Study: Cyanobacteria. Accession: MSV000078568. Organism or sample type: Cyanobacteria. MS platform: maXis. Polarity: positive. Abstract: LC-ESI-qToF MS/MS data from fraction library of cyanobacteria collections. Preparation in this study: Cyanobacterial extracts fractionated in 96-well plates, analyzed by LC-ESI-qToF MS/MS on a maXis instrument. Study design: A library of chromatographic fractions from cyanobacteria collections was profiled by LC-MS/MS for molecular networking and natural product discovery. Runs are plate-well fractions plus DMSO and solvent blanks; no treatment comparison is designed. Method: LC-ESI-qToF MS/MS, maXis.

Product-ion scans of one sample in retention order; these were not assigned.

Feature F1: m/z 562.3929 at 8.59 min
	mz 177.113 intensity 33
	mz 232.128 intensity 52
	mz 323.262 intensity 36
	mz 496.341 intensity 33
	mz 528.525 intensity 39
	mz 551.365 intensity 46
	mz 559.879 intensity 76
	mz 560.347 intensity 61
	mz 560.395 intensity 100
	mz 560.882 intensity 87

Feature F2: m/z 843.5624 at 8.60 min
	mz 135.131 intensity 23
	mz 185.151 intensity 100
	mz 262.249 intensity 27
	mz 379.276 intensity 25
	mz 617.511 intensity 52
	mz 618.516 intensity 47
	mz 682.633 intensity 54
	mz 777.547 intensity 27
	mz 840.497 intensity 23
	mz 841.522 intensity 27

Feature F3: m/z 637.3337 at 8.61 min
	mz 141.074 intensity 11
	mz 147.115 intensity 18
	mz 239.045 intensity 27
	mz 337.023 intensity 86
	mz 393.085 intensity 86
	mz 469.116 intensity 21
	mz 525.175 intensity 40
	mz 526.177 intensity 17
	mz 581.241 intensity 100
	mz 582.246 intensity 14

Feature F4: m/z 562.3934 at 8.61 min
	mz 220.941 intensity 54
	mz 385.281 intensity 41
	mz 439.250 intensity 100
	mz 551.376 intensity 73
	mz 551.875 intensity 85
	mz 552.381 intensity 46
	mz 559.382 intensity 53
	mz 559.419 intensity 72
	mz 559.870 intensity 70
	mz 560.387 intensity 91

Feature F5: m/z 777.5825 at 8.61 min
	mz 147.076 intensity 50
	mz 151.154 intensity 39
	mz 239.235 intensity 42
	mz 283.169 intensity 56
	mz 451.301 intensity 42
	mz 495.285 intensity 67
	mz 497.307 intensity 100
	mz 521.307 intensity 94
	mz 523.314 intensity 77
	mz 775.528 intensity 40

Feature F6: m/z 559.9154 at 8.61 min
	mz 133.080 intensity 54
	mz 161.117 intensity 47
	mz 166.088 intensity 43
	mz 254.135 intensity 45
	mz 309.241 intensity 54
	mz 342.228 intensity 43
	mz 373.209 intensity 45
	mz 516.348 intensity 43
	mz 551.373 intensity 100
	mz 557.845 intensity 44

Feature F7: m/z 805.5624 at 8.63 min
	mz 169.030 intensity 11
	mz 195.002 intensity 12
	mz 466.542 intensity 11
	mz 495.291 intensity 16
	mz 521.310 intensity 15
	mz 523.321 intensity 23
	mz 648.399 intensity 11
	mz 802.616 intensity 15
	mz 803.502 intensity 28
	mz 803.563 intensity 100

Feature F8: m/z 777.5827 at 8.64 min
	mz 185.150 intensity 62
	mz 187.117 intensity 51
	mz 226.944 intensity 54
	mz 313.275 intensity 61
	mz 337.271 intensity 80
	mz 495.301 intensity 62
	mz 496.286 intensity 63
	mz 497.306 intensity 100
	mz 521.305 intensity 61
	mz 523.321 intensity 62

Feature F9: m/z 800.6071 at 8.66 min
	mz 185.151 intensity 100
	mz 186.151 intensity 16
	mz 265.251 intensity 8
	mz 493.275 intensity 6
	mz 499.356 intensity 6
	mz 521.300 intensity 11
	mz 523.320 intensity 11
	mz 524.336 intensity 8
	mz 589.811 intensity 6
	mz 702.731 intensity 6

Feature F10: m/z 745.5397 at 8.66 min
	mz 69.944 intensity 19
	mz 138.060 intensity 16
	mz 213.131 intensity 16
	mz 242.037 intensity 15
	mz 263.203 intensity 15
	mz 309.283 intensity 15
	mz 573.482 intensity 15
	mz 575.501 intensity 100
	mz 576.499 intensity 42
	mz 587.470 intensity 16

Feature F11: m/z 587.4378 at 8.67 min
	mz 201.086 intensity 56
	mz 204.040 intensity 51
	mz 237.096 intensity 50
	mz 302.171 intensity 61
	mz 307.229 intensity 55
	mz 309.126 intensity 55
	mz 321.219 intensity 57
	mz 536.060 intensity 51
	mz 576.662 intensity 51
	mz 584.883 intensity 100

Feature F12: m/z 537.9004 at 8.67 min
	mz 133.085 intensity 69
	mz 185.011 intensity 62
	mz 256.278 intensity 65
	mz 298.178 intensity 81
	mz 413.289 intensity 71
	mz 417.240 intensity 64
	mz 449.827 intensity 63
	mz 529.361 intensity 100
	mz 530.865 intensity 62
	mz 534.816 intensity 86

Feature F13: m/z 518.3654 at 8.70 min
	mz 133.084 intensity 17
	mz 232.134 intensity 21
	mz 395.229 intensity 31
	mz 395.728 intensity 16
	mz 507.353 intensity 15
	mz 507.848 intensity 17
	mz 508.359 intensity 22
	mz 515.392 intensity 100
	mz 516.331 intensity 43
	mz 516.390 intensity 42

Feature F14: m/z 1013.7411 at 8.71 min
	mz 218.137 intensity 85
	mz 222.141 intensity 75
	mz 294.188 intensity 80
	mz 415.026 intensity 87
	mz 444.294 intensity 100
	mz 581.144 intensity 82
	mz 604.199 intensity 92
	mz 616.283 intensity 80
	mz 630.284 intensity 82
	mz 1010.656 intensity 89

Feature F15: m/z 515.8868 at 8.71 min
	mz 170.023 intensity 39
	mz 232.125 intensity 37
	mz 279.867 intensity 37
	mz 355.212 intensity 43
	mz 373.225 intensity 40
	mz 395.233 intensity 42
	mz 472.229 intensity 42
	mz 475.322 intensity 37
	mz 507.354 intensity 100
	mz 507.857 intensity 64

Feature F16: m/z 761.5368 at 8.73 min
	mz 185.152 intensity 100
	mz 186.154 intensity 61
	mz 603.361 intensity 58
	mz 757.538 intensity 65
	mz 758.546 intensity 63

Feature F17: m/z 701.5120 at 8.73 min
	mz 95.050 intensity 32
	mz 257.136 intensity 30
	mz 271.005 intensity 32
	mz 335.178 intensity 30
	mz 407.238 intensity 31
	mz 419.231 intensity 45
	mz 430.910 intensity 42
	mz 504.483 intensity 31
	mz 659.290 intensity 100
	mz 693.629 intensity 36

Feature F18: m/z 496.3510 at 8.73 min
	mz 167.111 intensity 6
	mz 226.956 intensity 7
	mz 339.227 intensity 6
	mz 373.713 intensity 8
	mz 458.355 intensity 6
	mz 485.334 intensity 10
	mz 485.841 intensity 14
	mz 494.316 intensity 13
	mz 494.563 intensity 100
	mz 494.807 intensity 13

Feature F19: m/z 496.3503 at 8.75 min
	mz 111.119 intensity 6
	mz 226.949 intensity 16
	mz 322.238 intensity 8
	mz 357.136 intensity 8
	mz 373.213 intensity 7
	mz 485.335 intensity 24
	mz 493.853 intensity 15
	mz 494.313 intensity 22
	mz 494.564 intensity 100
	mz 494.822 intensity 21

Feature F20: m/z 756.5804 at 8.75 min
	mz 123.120 intensity 7
	mz 133.099 intensity 7
	mz 185.152 intensity 100
	mz 186.156 intensity 21
	mz 265.179 intensity 7
	mz 302.133 intensity 7
	mz 309.280 intensity 7
	mz 362.254 intensity 7
	mz 374.857 intensity 8
	mz 713.444 intensity 7

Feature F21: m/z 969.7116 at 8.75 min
	mz 283.149 intensity 28
	mz 347.096 intensity 36
	mz 363.085 intensity 36
	mz 657.341 intensity 42
	mz 661.421 intensity 28
	mz 729.361 intensity 36
	mz 923.484 intensity 27
	mz 965.624 intensity 30
	mz 966.639 intensity 40
	mz 967.570 intensity 100

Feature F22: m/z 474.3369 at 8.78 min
	mz 210.117 intensity 29
	mz 300.216 intensity 17
	mz 344.256 intensity 16
	mz 402.234 intensity 17
	mz 471.363 intensity 100
	mz 471.434 intensity 17
	mz 471.749 intensity 18
	mz 471.847 intensity 16
	mz 472.369 intensity 53
	mz 472.803 intensity 28

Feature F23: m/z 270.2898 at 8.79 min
	mz 160.086 intensity 80
	mz 163.152 intensity 82
	mz 174.048 intensity 78
	mz 197.988 intensity 98
	mz 205.196 intensity 89
	mz 208.172 intensity 87
	mz 210.192 intensity 84
	mz 225.224 intensity 75
	mz 226.256 intensity 100
	mz 247.213 intensity 100

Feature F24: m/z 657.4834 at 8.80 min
	mz 295.195 intensity 40
	mz 313.201 intensity 36
	mz 393.268 intensity 48
	mz 401.299 intensity 100
	mz 404.339 intensity 76
	mz 413.346 intensity 59
	mz 413.842 intensity 47
	mz 435.259 intensity 43
	mz 641.511 intensity 59
	mz 655.348 intensity 70

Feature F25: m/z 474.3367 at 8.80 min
	mz 159.078 intensity 29
	mz 316.188 intensity 28
	mz 395.279 intensity 28
	mz 463.318 intensity 28
	mz 463.824 intensity 43
	mz 471.363 intensity 100
	mz 471.797 intensity 28
	mz 472.312 intensity 29
	mz 472.346 intensity 32
	mz 472.796 intensity 36

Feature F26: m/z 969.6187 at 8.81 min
	mz 363.092 intensity 55
	mz 639.247 intensity 57
	mz 839.437 intensity 48
	mz 870.478 intensity 50
	mz 881.488 intensity 100
	mz 882.486 intensity 73
	mz 883.497 intensity 50
	mz 951.573 intensity 62
	mz 952.572 intensity 62
	mz 967.556 intensity 69

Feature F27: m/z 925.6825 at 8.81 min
	mz 311.252 intensity 29
	mz 401.300 intensity 15
	mz 505.396 intensity 16
	mz 585.440 intensity 16
	mz 921.606 intensity 19
	mz 922.006 intensity 100
	mz 922.619 intensity 18
	mz 923.009 intensity 57
	mz 923.599 intensity 15
	mz 924.007 intensity 25

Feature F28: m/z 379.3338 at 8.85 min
	mz 130.097 intensity 26
	mz 295.197 intensity 100
	mz 301.212 intensity 67
	mz 302.219 intensity 44
	mz 313.204 intensity 71
	mz 321.319 intensity 32
	mz 331.217 intensity 32
	mz 349.171 intensity 40
	mz 361.342 intensity 36
	mz 377.241 intensity 46

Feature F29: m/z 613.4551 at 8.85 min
	mz 152.980 intensity 81
	mz 168.061 intensity 81
	mz 181.083 intensity 87
	mz 185.144 intensity 78
	mz 254.066 intensity 90
	mz 312.111 intensity 84
	mz 335.152 intensity 79
	mz 530.183 intensity 79
	mz 567.997 intensity 83
	mz 611.432 intensity 100

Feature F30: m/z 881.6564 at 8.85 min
	mz 187.112 intensity 34
	mz 299.227 intensity 38
	mz 473.662 intensity 41
	mz 629.475 intensity 32
	mz 877.587 intensity 86
	mz 877.629 intensity 64
	mz 878.570 intensity 46
	mz 878.622 intensity 50
	mz 879.525 intensity 34
	mz 879.590 intensity 100
